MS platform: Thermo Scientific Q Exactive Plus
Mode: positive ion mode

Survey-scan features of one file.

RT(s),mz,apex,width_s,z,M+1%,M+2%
76,226.1186,8.4e5,2,-,-,-
76,282.0640,8.3e5,2,-,-,-
76,258.1084,8.2e5,2,-,-,-
76,325.1131,8.2e5,3,-,-,-
76,241.1281,8.2e5,2,-,-,-
76,320.1449,8.1e5,2,-,-,-
76,282.1006,8.0e5,2,-,-,-
76,280.1391,7.9e5,2,-,-,-
76,154.0376,7.9e5,2,-,-,-
76,269.1609,7.9e5,2,-,-,-
76,222.1124,7.7e5,3,-,-,-
76,236.1128,7.6e5,5,-,-,-
76,213.0869,7.5e5,2,-,-,-
76,276.1076,7.5e5,2,-,-,-
76,107.0702,7.5e5,3,-,-,-
76,291.1550,7.4e5,3,-,-,-
76,244.0817,7.3e5,3,-,-,-
76,97.0284,7.2e5,3,-,-,-
76,150.0634,7.1e5,2,-,-,-
76,199.1076,7.1e5,2,-,-,-
76,110.0348,7.0e5,2,-,-,-
76,291.0820,7.0e5,2,-,-,-
76,278.1240,6.8e5,2,-,-,-
76,290.1348,6.8e5,2,-,-,-
76,398.1659,6.8e5,2,-,-,-
76,202.1073,6.6e5,5,-,-,-
76,99.0440,6.5e5,5,-,-,-
76,194.0846,6.5e5,2,-,-,-
76,189.0869,6.5e5,3,-,-,-
76,273.1442,6.2e5,2,-,-,-
76,103.0389,6.2e5,7,-,-,-
76,287.1237,6.0e5,2,-,-,-
76,144.1019,5.7e5,4,-,-,-
76,226.0821,5.6e5,2,-,-,-
76,235.1190,5.5e5,2,-,-,-
76,98.0600,5.4e5,4,-,-,-
76,232.1179,5.3e5,3,-,-,-
76,307.1495,5.2e5,4,-,-,-
76,255.1339,5.2e5,2,-,-,-
76,246.1087,5.2e5,3,-,-,-
76,180.0688,5.1e5,2,-,-,-
76,318.1295,5.1e5,4,-,-,-
76,196.0602,5.0e5,2,-,-,-
76,158.0813,5.0e5,3,-,-,-
76,292.1024,5.0e5,3,-,-,-
76,263.0873,5.0e5,3,-,-,-
76,243.1339,4.6e5,2,-,-,-
76,142.0499,4.6e5,3,-,-,-
77,213.1233,2.4e6,10,-,-,-
77,188.1281,4.9e5,4,-,-,-
79,172.0604,1.1e6,4,-,-,-
79,218.0661,5.9e5,6,-,-,-
80,227.1390,1.5e6,13,-,-,-
80,91.0542,3.4e6,3,1,7,-
80,371.1447,2.8e6,5,1,20,-
80,98.5120,2.1e6,5,-,-,-
80,288.1916,1.6e6,4,1,12,-
80,318.1196,1.5e6,5,1,16,-
80,385.1603,1.5e6,5,1,15,-
80,200.1028,7.9e5,6,-,-,-
80,233.1131,5.4e5,4,-,-,-
82,95.0491,2.6e6,5,1,4,-
82,363.1548,2.6e6,3,1,23,-
82,247.1289,2.0e6,5,-,-,-
82,268.1040,1.5e6,5,-,-,-
82,257.1495,1.0e6,4,-,-,-
82,233.1496,9.1e5,5,1,10,-
82,107.0489,7.4e5,6,-,-,-
82,103.0542,6.5e5,23,-,-,-
82,183.0780,5.8e5,5,-,-,-
82,137.0597,4.8e5,6,-,-,-
83,205.1184,2.0e6,4,-,-,-
83,276.1190,1.0e6,4,-,-,-
83,230.1024,5.7e5,5,-,-,-
83,272.1240,4.8e5,9,-,-,-
83,240.1805,4.7e5,9,-,-,-
84,114.0913,3.6e6,10,-,-,-
84,240.0866,8.2e5,5,-,-,-
84,176.0918,7.2e5,5,-,-,-
85,221.0920,1.0e6,5,1,13,-
86,151.0424,7.3e5,5,-,-,-
87,255.0975,1.6e6,6,1,11,-
87,246.1449,6.4e5,5,-,-,-
88,276.1077,2.5e6,5,1,13,-
88,101.0233,1.8e6,5,1,4,-
88,133.0992,1.6e6,4,1,8,-
88,226.1550,1.3e6,4,1,13,-
88,425.2125,1.2e6,4,1,16,-
88,132.0950,9.7e5,5,-,-,-
88,132.0921,6.6e5,4,-,-,-
89,132.0965,3.8e6,5,-,-,-
89,132.0971,3.5e6,10,-,-,-
89,284.0988,3.5e6,5,1,11,-
89,206.1023,2.6e6,5,1,9,-
89,94.0651,1.7e6,5,1,10,-
89,383.1479,1.2e6,7,1,18,-
89,241.1546,1.0e6,22,1,17,-
89,132.0934,8.3e5,6,-,-,-
89,132.1121,5.4e5,5,-,-,-
89,132.0900,5.1e5,5,-,-,-
89,250.0934,4.9e5,6,-,-,-
90,113.0345,3.0e6,7,1,5,-
90,132.1085,1.6e6,5,-,-,-
90,117.0546,6.0e5,7,-,-,-
90,132.0517,5.6e5,8,-,-,-
90,248.0765,5.2e5,5,-,-,-
90,220.0816,1.1e6,5,1,12,-
90,269.0879,9.9e5,5,-,-,-
90,129.1021,5.9e5,5,-,-,-
91,121.0647,2.7e6,5,1,8,-
91,138.0913,7.6e5,5,-,-,-
91,334.1606,4.8e5,5,-,-,-
91,237.0869,4.7e5,14,-,-,-
93,113.9637,1.7e6,30,-,-,-
94,233.1132,4.0e6,5,1,9,-
94,151.0614,1.7e6,7,-,-,-
94,315.1774,1.1e6,6,1,14,-
94,121.0842,6.2e5,25,-,-,-
94,114.0913,3.5e6,5,-,-,-
94,133.0991,1.1e6,5,-,-,-
94,196.0967,4.8e5,5,-,-,-
95,247.1288,2.5e6,6,1,11,-
95,212.1029,1.1e6,7,1,12,-
95,229.1183,9.4e5,7,1,12,12
95,203.1391,6.5e5,10,-,-,-
95,195.0764,6.4e5,5,-,-,-
95,264.1442,4.9e5,8,-,-,-
96,230.1135,9.0e5,7,1,13,-
96,132.1114,6.5e5,6,-,-,-
97,217.1547,2.0e6,5,1,10,-
97,220.1180,2.8e6,18,1,9,-
97,261.1444,1.5e6,12,1,11,-
98,183.0513,5.7e5,6,-,-,-
99,268.1039,4.1e6,6,1,11,2
100,98.5121,2.9e6,53,-,-,-
100,153.0658,1.3e6,8,-,-,-
102,159.1493,1.5e6,7,1,8,-
103,114.0914,3.8e6,10,-,-,-
103,158.9614,1.7e6,30,-,-,-
103,253.0932,8.5e5,11,1,12,-
104,182.0674,1.7e6,6,1,6,-
104,240.1806,5.8e5,17,1,10,-
105,88.0758,3.1e6,8,-,-,-
105,184.0606,1.5e6,8,1,8,-
105,215.1392,1.0e6,8,1,11,-
108,196.1544,2.8e6,9,1,8,-
109,168.1232,1.7e6,8,1,6,-
110,89.0598,5.6e5,19,-,-,-
112,210.1337,5.2e5,7,-,-,-
114,167.0565,8.0e5,8,1,7,-
114,434.1891,6.1e5,6,1,18,8
116,161.0810,3.0e6,7,1,7,-
116,143.0704,2.4e6,7,1,6,-
116,97.0649,1.1e6,8,1,7,-
116,151.0616,6.9e5,8,1,6,-
118,275.1238,9.0e5,7,1,10,-
118,100.0757,3.3e6,13,-,-,-
118,118.0863,3.1e6,13,-,-,-
119,213.0870,6.8e5,8,1,14,-
125,204.0868,9.6e5,8,1,9,-
125,290.1346,4.8e5,8,1,10,-
131,188.1157,5.0e5,7,2,19,-
134,101.0598,1.8e6,10,1,5,-
134,190.1075,1.3e6,8,1,8,-
136,100.1120,5.5e5,87,-,-,-
139,217.1548,2.6e6,7,1,10,-
139,113.9637,1.6e6,19,-,-,-
139,173.1286,5.5e5,9,-,-,-
142,247.1287,1.8e6,7,1,10,-
143,139.9822,5.9e5,218,-,-,-
145,167.0564,2.4e6,11,1,5,-
147,103.0542,2.3e6,4,-,-,-
148,100.0724,1.2e6,9,-,-,-
149,149.0234,4.9e5,645,-,-,-
150,215.1392,4.0e6,34,-,-,-
150,103.0542,2.8e6,3,-,-,-
150,121.0318,4.6e5,157,-,-,-
150,162.9983,5.3e5,346,-,-,-
152,113.9638,1.7e6,65,-,-,-
152,173.1648,7.5e5,10,1,10,-
152,100.0722,2.4e6,10,-,-,-
152,120.0763,4.9e5,6,-,-,-
153,103.0542,3.8e6,4,-,-,-
153,216.1424,4.8e5,32,-,-,-
155,130.9665,5.8e5,205,-,-,-
156,127.0502,3.4e6,9,-,-,-
157,101.0727,1.2e6,14,1,9,-
158,265.1546,9.1e5,12,1,20,-
158,145.1336,6.4e5,23,-,-,-
158,120.0765,6.0e5,9,-,-,-
158,224.1143,5.8e5,8,-,-,-
158,243.0976,4.6e5,10,-,-,-
158,127.0501,3.5e6,4,1,5,-
158,166.0785,1.6e6,13,-,-,-
158,99.5123,7.3e5,85,-,-,-
159,107.0491,1.5e6,10,-,-,-
159,91.0542,9.6e5,14,-,-,-
159,408.1762,5.1e5,8,1,21,-
160,120.0763,8.4e5,8,-,-,-
160,166.0758,5.7e5,10,-,-,-
161,91.0541,1.2e6,4,1,10,-
162,131.0491,3.3e6,9,1,8,-
162,98.5121,3.1e6,14,-,-,-
162,149.0598,2.1e6,9,1,9,-
162,107.0491,2.0e6,5,1,6,-
162,167.0837,9.4e5,10,-,-,-
162,121.0780,5.0e5,9,1,11,-
163,118.0863,3.2e6,51,-,-,-
163,331.1651,8.3e5,6,1,24,-
163,93.0698,4.9e5,11,-,-,-
164,158.9615,1.9e6,67,-,-,-
164,99.5123,6.5e5,184,-,-,-
165,219.1341,8.4e5,8,1,10,-
171,191.0915,7.4e5,11,1,9,-
171,254.1600,1.1e6,12,1,9,-
174,255.1453,1.6e6,16,1,11,-
174,238.1188,1.1e6,15,1,11,-
181,203.1393,5.5e5,8,1,10,-
185,160.0970,1.2e6,10,1,7,-
193,233.1499,1.8e6,8,1,10,-
193,227.1029,5.4e5,10,1,11,-
194,189.1235,4.2e6,8,1,8,-
198,88.0758,9.0e5,136,-,-,-
204,261.1447,2.9e6,9,1,12,1
204,243.1342,9.3e5,8,1,12,-
205,158.9615,1.8e6,131,1,3,-
205,212.1494,1.1e6,12,-,-,-
205,242.1000,5.3e5,10,1,9,-
208,158.1177,5.2e5,10,1,9,-
212,209.1021,1.9e6,9,1,8,2
213,254.1599,3.3e6,9,1,10,1
213,176.9721,4.9e5,103,-,-,-
218,91.0390,5.9e5,13,-,-,-
220,203.1392,4.8e5,7,1,8,-
223,189.1235,1.7e6,6,1,8,-
223,146.1177,1.0e6,7,1,8,-
223,233.1498,9.8e5,7,1,9,-
223,100.1121,6.7e5,310,1,5,-
223,348.1766,4.5e5,6,1,14,-
225,205.0974,1.5e6,91,-,-,-
226,188.0708,9.3e5,90,-,-,-
228,113.9639,1.3e6,45,-,-,-
228,229.1550,1.1e6,9,-,-,-
230,247.1115,6.6e5,19,1,11,4
231,247.1290,2.8e6,6,1,10,4
232,100.0757,3.7e6,12,-,-,-
234,222.0764,5.8e5,6,1,10,-
235,216.1234,2.2e6,5,1,11,-
235,208.0607,2.1e6,5,1,10,-
235,162.0552,5.3e5,6,1,8,-
235,261.1448,4.6e5,7,1,11,-
236,318.1662,6.5e5,6,1,14,-
239,105.0700,1.3e6,6,1,8,-
239,122.0965,9.0e5,8,1,8,-
239,167.0454,7.8e5,5,1,7,-
245,231.1706,1.9e6,5,1,11,-
245,187.1442,1.3e6,5,1,9,-
245,254.1501,1.3e6,5,1,12,-
245,224.1495,7.6e5,7,1,9,-
245,196.1181,5.0e5,7,-,-,-
246,255.1341,1.8e6,5,1,14,-
246,237.1236,1.1e6,4,-,-,-
246,179.0916,8.1e5,7,1,7,-
246,117.0547,4.9e5,7,-,-,-
252,197.0671,5.9e5,4,1,7,-
254,362.1558,6.0e5,4,1,15,-
256,167.0565,1.1e6,5,1,6,-
259,318.1661,4.5e5,4,1,12,-
260,298.1862,3.3e6,8,1,12,3
260,235.1178,2.4e6,4,1,10,-
264,145.0860,2.7e6,5,1,6,-
264,81.0702,1.9e6,5,1,8,-
266,113.9638,1.3e6,14,-,-,-
266,260.1606,1.0e6,4,1,10,-
266,181.0721,9.1e5,5,1,7,-
266,346.1972,6.6e5,3,1,15,-
266,474.1729,6.5e5,4,1,18,-
267,98.5121,2.5e6,256,-,-,-
267,304.1503,6.7e5,4,1,15,-
267,376.1713,6.3e5,4,1,16,-
267,267.1704,6.4e5,3,-,-,-
269,261.1311,1.2e6,4,-,-,-
269,89.0597,5.8e5,6,-,-,-
269,270.1912,5.5e5,4,-,-,-
269,133.0860,5.5e5,5,-,-,-
269,298.0969,8.1e5,4,1,9,-
270,223.1079,5.2e5,4,-,-,-
270,206.0448,5.1e5,4,-,-,-
271,318.1658,6.9e5,5,-,-,-
272,146.0600,2.7e6,4,1,9,-
272,118.0651,1.5e6,5,1,8,-
272,144.0808,1.4e6,8,-,-,-
272,132.0807,1.4e6,4,-,-,-
272,130.0650,9.8e5,5,-,-,-
273,159.0917,2.2e6,4,1,10,-
273,275.1101,2.0e6,4,1,13,-
273,206.0951,8.5e5,5,-,-,-
273,224.1116,7.2e5,4,2,16,-
273,170.0600,5.5e5,4,-,-,-
273,227.0792,5.3e5,6,-,-,-
273,332.1815,1.3e6,5,1,17,-
274,116.0706,1.3e6,12,1,6,-
275,118.0863,2.9e6,114,-,-,-
277,376.1715,6.6e5,4,1,17,-
278,284.1342,5.5e5,4,-,-,-
279,209.1385,3.5e6,7,1,9,-
279,254.1964,1.3e6,7,1,11,-
279,162.0551,8.9e5,4,1,9,-
280,316.1967,1.3e6,11,1,12,-
281,281.1134,5.7e5,4,1,12,-
282,318.1661,5.4e5,4,1,12,-
283,113.9639,1.2e6,9,-,-,-
284,187.1442,5.0e5,5,-,-,-
286,192.0690,1.1e6,4,1,7,-
286,295.1291,5.4e5,4,1,14,-
286,144.0656,5.2e5,5,-,-,-
288,296.7162,3.0e6,28,1,3,-
288,249.1235,1.6e6,4,1,14,-
289,452.1597,8.5e5,3,1,19,-
290,231.1706,2.0e6,4,1,10,-
290,207.1494,1.3e6,4,1,12,-
292,274.1400,7.9e5,4,1,11,-
292,379.1363,5.1e5,4,-,-,-
293,234.1339,2.4e6,4,1,11,-
293,591.4215,1.1e6,31,1,32,-
293,210.6342,7.2e5,3,2,17,-
294,190.0500,2.2e6,4,1,10,-
295,331.2229,5.8e5,4,1,20,-
295,113.9639,1.1e6,6,-,-,-
295,211.1079,7.7e5,3,1,9,-
296,218.1025,5.0e5,4,-,-,-
297,342.2123,2.8e6,5,1,15,-
297,279.1440,1.2e6,4,1,11,-
297,327.0217,1.0e6,4,1,10,7
298,494.2283,1.1e6,3,2,47,-
299,304.1544,6.9e5,4,-,-,-
301,113.9638,1.1e6,7,-,-,-
301,282.0973,7.7e5,4,1,13,-
301,209.0809,5.1e5,3,-,-,-
302,305.1570,1.0e6,6,1,11,-
303,223.1177,4.2e6,5,1,10,-
303,240.1442,1.4e6,6,1,11,-
303,268.1755,1.4e6,7,1,13,-
306,246.6446,1.2e6,4,2,26,-
307,161.1074,3.1e6,3,1,10,-
307,89.0597,7.4e5,9,1,6,-
308,360.2228,1.5e6,9,1,15,2
308,297.1544,3.7e6,4,1,12,2
308,265.1547,7.6e5,4,1,13,-
308,319.1365,6.0e5,3,-,-,-
310,286.1398,8.1e5,4,1,13,-
310,295.1290,2.6e6,3,1,15,-
310,254.1235,9.0e5,4,1,8,-
310,282.1548,7.6e5,4,-,-,-
312,225.1195,7.8e5,3,2,20,-
312,410.1555,5.8e5,4,1,19,-
313,298.2225,1.2e6,6,1,14,-
315,328.1601,9.8e5,3,1,13,-
315,270.1911,2.1e6,6,1,10,-
317,227.1755,5.1e5,38,-,-,-
318,245.1861,2.1e6,4,1,11,-
321,316.1545,1.1e6,3,1,16,-
323,282.1988,6.3e5,4,2,31,-
324,543.7623,8.0e5,3,2,54,-
325,113.9638,1.1e6,3,-,-,-
325,195.0877,9.6e5,5,1,7,-
325,221.1651,5.5e5,4,-,-,-
326,289.2066,1.6e6,3,2,32,-
326,295.1654,9.9e5,3,1,17,-
327,217.0974,9.1e5,4,1,15,-
327,323.1701,6.9e5,3,1,13,-
327,115.0948,2.2e6,6,-,-,-
328,222.0763,9.2e5,4,1,12,-
329,263.1028,2.9e6,4,1,14,-
329,330.1700,1.2e6,4,1,20,-
329,223.1542,7.1e5,12,1,10,-
329,357.2129,5.7e5,3,-,-,-
330,349.1831,1.4e6,3,1,16,-
330,107.0491,5.8e5,6,-,-,-
331,113.9638,1.2e6,14,-,-,-
331,256.1907,6.7e5,3,1,13,-
332,404.2488,1.3e6,8,1,17,3
332,115.0753,1.1e6,6,1,5,-
334,88.0758,8.4e5,366,-,-,-
336,386.2383,2.5e6,3,1,17,-
336,341.1806,2.2e6,3,1,14,-
338,289.2066,1.7e6,3,2,31,-
338,346.1971,1.9e6,4,1,15,-
340,227.1278,9.8e5,4,1,14,-
341,303.1913,2.9e6,4,1,14,-
341,267.1438,2.5e6,4,1,11,-
341,330.1699,1.7e6,3,1,19,-
341,312.2015,1.4e6,5,1,12,-
343,372.1863,7.2e5,4,1,14,-
343,318.1911,6.5e5,4,1,15,-
343,158.0965,6.3e5,6,1,11,-
343,245.1861,2.0e6,4,1,13,-
343,297.1908,1.7e6,6,1,13,-
343,342.2486,5.6e5,5,1,16,-
347,222.0763,7.6e5,4,-,-,-
